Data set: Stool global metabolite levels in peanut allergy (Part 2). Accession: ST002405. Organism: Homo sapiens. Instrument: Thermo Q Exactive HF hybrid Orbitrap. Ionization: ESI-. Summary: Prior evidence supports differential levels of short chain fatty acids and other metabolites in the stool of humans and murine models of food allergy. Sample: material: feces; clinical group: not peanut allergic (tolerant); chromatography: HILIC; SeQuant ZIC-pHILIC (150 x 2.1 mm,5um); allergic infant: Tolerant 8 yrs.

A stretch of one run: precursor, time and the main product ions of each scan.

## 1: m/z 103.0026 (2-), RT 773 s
59.013 <1000>;
103.002 <100>

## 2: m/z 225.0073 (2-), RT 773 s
71.049 <20>;
72.992 <9>;
79.956 <218>;
80.964 <51>;
96.959 <44>;
120.995 <16>;
127.039 <31>;
145.050 <80>;
164.985 <9>;
225.008 <1000>

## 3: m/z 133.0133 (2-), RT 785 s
71.013 <465>;
72.992 <124>;
89.023 <56>;
115.003 <1000>;
133.013 <433>

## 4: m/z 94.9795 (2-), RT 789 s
76.969 <1000>;
94.980 <410>

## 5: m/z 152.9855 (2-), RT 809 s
71.013 <102>;
80.964 <1000>;
152.986 <779>

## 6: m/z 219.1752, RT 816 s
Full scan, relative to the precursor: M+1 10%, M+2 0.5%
58.932 <8>;
76.968 <7>;
83.913 <8>;
84.033 <9>;
87.986 <6>;
87.992 <6>;
107.871 <8>;
133.064 <6>;
203.144 <8>;
212.161 <5>;
219.176 <1000>

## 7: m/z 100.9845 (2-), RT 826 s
56.995 <1000>;
58.081 <49>;
60.992 <519>;
67.533 <52>;
70.392 <48>;
70.396 <63>;
70.428 <47>;
73.400 <48>;
73.420 <54>;
76.644 <53>;
76.648 <48>;
76.684 <53>;
77.943 <52>;
91.925 <55>

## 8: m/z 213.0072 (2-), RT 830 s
79.956 <43>;
80.964 <369>;
101.023 <94>;
131.034 <137>;
194.997 <21>;
213.007 <1000>

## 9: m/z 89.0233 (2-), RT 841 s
55.392 <11>;
58.933 <12>;
70.409 <12>;
70.466 <12>;
71.013 <24>;
73.435 <10>;
76.681 <13>;
76.777 <12>;
76.791 <13>;
89.023 <1000>;
96.223 <15>;
107.877 <14>

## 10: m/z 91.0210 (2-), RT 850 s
59.966 <102>;
74.990 <1000>;
91.021 <185>;
93.000 <688>

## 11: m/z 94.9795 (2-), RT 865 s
76.969 <1000>;
94.980 <442>

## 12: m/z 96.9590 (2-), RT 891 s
76.969 <10>;
78.958 <19>;
78.966 <35>;
79.956 <84>;
96.959 <1000>
